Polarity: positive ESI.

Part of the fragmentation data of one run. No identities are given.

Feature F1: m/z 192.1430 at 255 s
m/e	65.0441	78.9897	106.0752	107.0530	107.0736	108.0854	119.0777	119.9739	120.0843	121.0909	122.0976	123.1111	132.0863	134.1006	135.1069	136.1130	144.0796	148.1162	151.0577	158.0911	165.0764	178.0873
INTENSITY	9	27	11	30	27	22	9	20	69	39	50	10	16	100	18	17	9	17	10	11	21	28

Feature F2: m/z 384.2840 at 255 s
m/e	79.0592	81.0759	84.0472	91.0590	102.0614	105.0716	119.0902	120.0871	130.0521	135.1222	148.1237	156.1477	165.0807	168.1003	200.0760	215.1716	222.1378	258.9145	271.1541	287.8638	302.9558	321.1510
INTENSITY	9	6	100	12	20	13	9	8	48	10	11	8	6	7	9	7	12	11	7	11	8	10

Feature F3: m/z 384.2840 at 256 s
m/e	84.0480	84.0909	88.0461	91.0594	93.0735	99.0463	102.0566	109.1050	130.0534	130.9630	137.0257	142.0829	149.0675	187.0773	193.1008	209.9388	217.1084	221.0679	265.1577	269.1662	278.2558	287.8545
INTENSITY	100	4	6	6	3	4	53	5	23	7	4	4	3	3	5	6	4	4	3	6	5	8

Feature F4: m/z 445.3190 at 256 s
m/e	91.0572	93.0740	95.0885	105.0731	107.0866	117.0731	119.0906	129.0712	131.0899	133.1061	143.0892	145.1054	147.1245	155.0914	157.1075	159.1218	169.1064	171.1239	183.1210	195.1218	197.1417	235.1615
INTENSITY	50	68	35	70	34	50	74	42	71	28	60	100	55	35	46	67	31	65	49	47	50	27

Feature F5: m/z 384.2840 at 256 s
m/e	69.0758	70.0700	79.0584	83.0907	84.0480	88.0456	91.0596	93.0731	95.0876	102.0582	107.0932	109.1076	120.0701	121.0708	129.0712	130.0517	148.0527	148.0689	185.1279	207.1247	289.8543	324.2688
INTENSITY	6	7	11	7	100	6	11	7	8	71	6	6	10	8	6	19	11	17	8	6	9	6

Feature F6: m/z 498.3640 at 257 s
m/e	70.0689	84.0482	97.0798	102.0588	115.0905	116.0939	226.1238	254.2561
INTENSITY	19	35	5	33	100	5	2	4

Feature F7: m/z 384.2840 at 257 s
m/e	71.0904	84.0482	93.0722	95.0897	96.0398	97.1036	102.0584	118.0719	123.0918	130.0544	130.0637	132.0880	135.1047	148.0665	168.9866	193.1036	212.8682	284.1965	287.8505	295.1304	295.2214	332.0329
INTENSITY	4	100	12	5	11	4	25	5	5	14	6	7	4	12	4	6	6	6	4	4	6	6

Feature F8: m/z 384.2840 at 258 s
m/e	84.0475	93.0755	97.0644	102.0591	105.0754	107.0758	109.1050	114.0887	115.0540	119.0555	120.0818	130.0521	133.0649	135.1068	148.0663	157.0724	164.1801	237.2278	287.8625	289.1740	289.8568	344.2299
INTENSITY	100	9	5	36	7	6	6	4	6	5	6	22	4	6	9	4	4	6	6	8	6	7

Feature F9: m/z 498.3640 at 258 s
m/e	70.0688	84.0481	97.0797	102.0591	115.0906	116.0924	254.2550
INTENSITY	19	33	6	29	100	4	4

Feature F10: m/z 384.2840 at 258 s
m/e	69.0762	71.0883	83.0856	84.0485	91.0569	93.0735	102.0595	105.0755	107.0893	109.1054	130.0565	133.0846	145.1042	148.0651	149.1173	152.1875	158.1119	192.1412	215.1354	258.9069	269.1632	289.8405
INTENSITY	8	8	16	100	15	8	35	12	8	11	19	8	7	8	8	7	7	19	10	7	7	11

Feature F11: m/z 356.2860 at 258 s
m/e	72.0454	91.0593	94.0696	105.0760	115.0609	118.0674	122.1002	128.0514	130.0679	141.0774	142.0829	143.0818	144.0840	146.0639	148.1241	156.0849	157.0933	158.1014	172.1177	184.1163	209.1266	228.2054
INTENSITY	12	22	14	15	11	100	12	11	34	10	15	35	50	41	14	24	30	29	52	25	11	17

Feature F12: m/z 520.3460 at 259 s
m/e	137.0728	138.0747	147.0560	152.0361	194.0484	248.1070	249.0866	266.1194	290.1165	308.1279	309.1275	378.2674	379.2683	406.2617	407.2697	502.3302	520.3439
INTENSITY	30	1	1	1	1	2	1	2	5	16	1	6	1	5	1	1	100

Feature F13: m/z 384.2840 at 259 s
m/e	84.0480	85.0492	95.0530	95.0859	96.0737	97.1038	102.0585	105.0663	105.0749	114.1094	119.0908	120.0845	122.1008	128.0670	130.0541	131.0507	151.0352	188.1263	276.9166	279.9673	287.8561	289.8402
INTENSITY	100	13	11	11	10	14	28	8	10	15	10	12	9	9	31	9	12	9	13	14	9	12

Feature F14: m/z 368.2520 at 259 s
m/e	82.0668	84.0481	91.0574	93.0722	95.0901	96.0836	100.0805	105.0738	107.0901	109.0689	114.0925	121.1077	123.0845	125.0988	138.1320	156.1426	157.1461	202.1520	239.1575	251.1662	287.8608	305.8692
INTENSITY	3	5	6	3	5	4	14	4	5	4	7	8	12	8	8	100	7	4	5	3	5	3

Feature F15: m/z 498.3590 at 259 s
m/e	70.0683	84.0478	97.0790	102.0585	115.0905	116.0933	254.2552
INTENSITY	17	31	6	31	100	4	5

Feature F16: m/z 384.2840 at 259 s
m/e	77.0493	83.0886	84.0485	85.0525	102.0590	112.0541	115.0565	121.1033	123.1029	130.0526	135.1237	140.0285	145.0894	148.0662	149.0260	157.0853	207.1264	210.8899	213.1578	223.0359	224.1591	287.8704
INTENSITY	5	6	100	5	22	7	6	8	5	20	11	5	8	8	5	8	8	7	9	6	5	11

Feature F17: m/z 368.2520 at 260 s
m/e	84.0477	91.0595	95.0875	100.0800	105.0732	107.0883	114.0941	119.0917	121.0959	122.1020	123.0779	123.1149	125.1015	128.0690	138.1316	156.1426	157.1479	169.1013	202.1552	270.8588	287.8604	350.2456
INTENSITY	3	5	4	12	4	4	5	3	3	4	7	3	4	4	4	100	10	3	5	4	4	3

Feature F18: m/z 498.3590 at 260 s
m/e	70.0682	84.0479	97.0800	102.0586	115.0905	116.0934	254.2532
INTENSITY	19	34	5	32	100	4	4

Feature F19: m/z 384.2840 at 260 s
m/e	79.0596	81.0729	84.0488	85.0313	85.0491	93.0703	95.0887	102.0598	105.0752	106.0659	107.0904	109.0699	120.0844	121.1039	130.0531	135.1085	139.1206	148.0645	160.0067	222.9937	248.1345	289.8682
INTENSITY	3	10	100	7	6	4	10	41	3	4	5	3	8	6	24	4	3	14	6	3	5	4

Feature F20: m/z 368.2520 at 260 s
m/e	81.0756	84.0493	95.0887	98.0651	100.0790	105.0745	107.0884	117.0728	121.1033	123.0852	125.0983	138.1353	149.0989	156.1437	159.0992	160.1183	192.1946	202.1511	252.1644	270.8597	281.2111	287.8619
INTENSITY	6	7	4	3	10	6	13	3	7	9	4	4	5	100	3	5	5	6	4	3	4	11

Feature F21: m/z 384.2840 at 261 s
m/e	56.0534	81.0715	84.0481	85.0314	91.0600	93.0735	95.0875	102.0575	117.0737	120.0805	120.0882	129.0698	130.0521	131.0890	135.1217	148.0573	168.0923	178.1260	194.0805	229.8751	265.0891	267.2053
INTENSITY	3	10	100	5	6	9	4	36	4	3	4	3	39	4	10	8	4	3	3	3	3	6

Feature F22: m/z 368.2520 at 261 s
m/e	81.0754	82.0711	84.0490	84.0815	96.0838	100.0798	102.0510	121.1065	123.0745	123.0893	130.0559	138.1308	149.1008	156.1430	157.1465	192.1416	202.1486	226.1484	236.1674	266.1851	298.1646	324.3403
INTENSITY	5	3	6	5	4	11	5	9	6	7	5	5	5	100	13	3	8	3	5	5	3	5

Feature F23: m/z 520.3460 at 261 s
m/e	137.0730	138.0757	152.0362	194.0477	248.1064	266.1182	290.1170	291.1243	308.1278	309.1307	378.2684	379.2721	406.2643	407.2667	502.3377	520.3445
INTENSITY	44	1	1	2	2	2	7	1	12	2	8	2	10	2	1	100

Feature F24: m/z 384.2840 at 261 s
m/e	69.0709	77.0375	79.0562	83.0883	84.0474	85.0294	87.0824	92.0598	93.0716	97.0743	102.0577	109.1030	115.0585	120.0851	122.1004	130.0546	148.0670	149.1323	186.1310	211.1407	287.8549	289.8453
INTENSITY	5	6	4	3	100	3	2	2	4	4	24	6	2	4	6	19	5	8	2	3	3	3

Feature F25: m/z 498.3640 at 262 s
m/e	70.0687	84.0477	97.0792	102.0588	115.0905	116.0924	254.2548
INTENSITY	21	38	6	32	100	4	3

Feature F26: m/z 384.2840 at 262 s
m/e	81.0722	83.0899	84.0481	85.0296	91.0514	93.0727	95.0911	97.1042	102.0582	109.1046	110.1133	122.1029	130.0535	148.0627	149.0237	154.0747	164.1038	193.0883	230.2482	269.8434	287.8549	353.2303
INTENSITY	4	3	100	7	4	5	4	7	44	5	6	6	25	6	4	3	4	5	3	7	9	4

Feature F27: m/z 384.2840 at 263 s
m/e	77.0431	83.0901	84.0484	85.0372	91.0573	93.0720	102.0572	106.0776	120.0867	122.1013	130.0569	134.0979	148.0643	159.1123	161.1415	168.1041	196.1096	218.1056	239.1342	250.1415	256.1201	289.8501
INTENSITY	4	13	100	3	5	4	33	4	4	15	30	4	7	4	7	4	5	4	4	8	4	7

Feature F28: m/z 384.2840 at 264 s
m/e	56.0495	81.0726	83.0654	84.0472	86.0974	91.0602	95.0860	97.1066	102.0585	107.0849	110.0740	120.0808	122.0987	128.0742	129.0715	130.0574	135.1211	141.0082	148.0679	251.1312	287.8526	305.8599
INTENSITY	16	9	11	100	15	32	16	10	33	9	9	11	40	10	21	47	10	10	16	9	11	9

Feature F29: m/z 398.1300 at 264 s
m/e	83.0887	98.0102	141.9836	167.9633	168.9690	169.9775	179.9879	180.9926	182.0004	183.0039	208.9889	209.9973	211.0052	223.0071	224.0089	237.0235	251.0385	293.0853	294.0877	295.0816	306.1125	311.0962
INTENSITY	3	3	6	8	4	8	3	6	4	2	27	31	11	43	4	11	11	100	15	7	6	4

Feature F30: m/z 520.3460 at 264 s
m/e	137.0730	138.0760	147.0580	152.0358	194.0463	248.1088	266.1178	290.1161	308.1313	309.1315	378.2722	406.2667	407.2687	502.3317	520.3469
INTENSITY	54	3	1	2	1	2	2	2	9	1	5	7	2	1	100
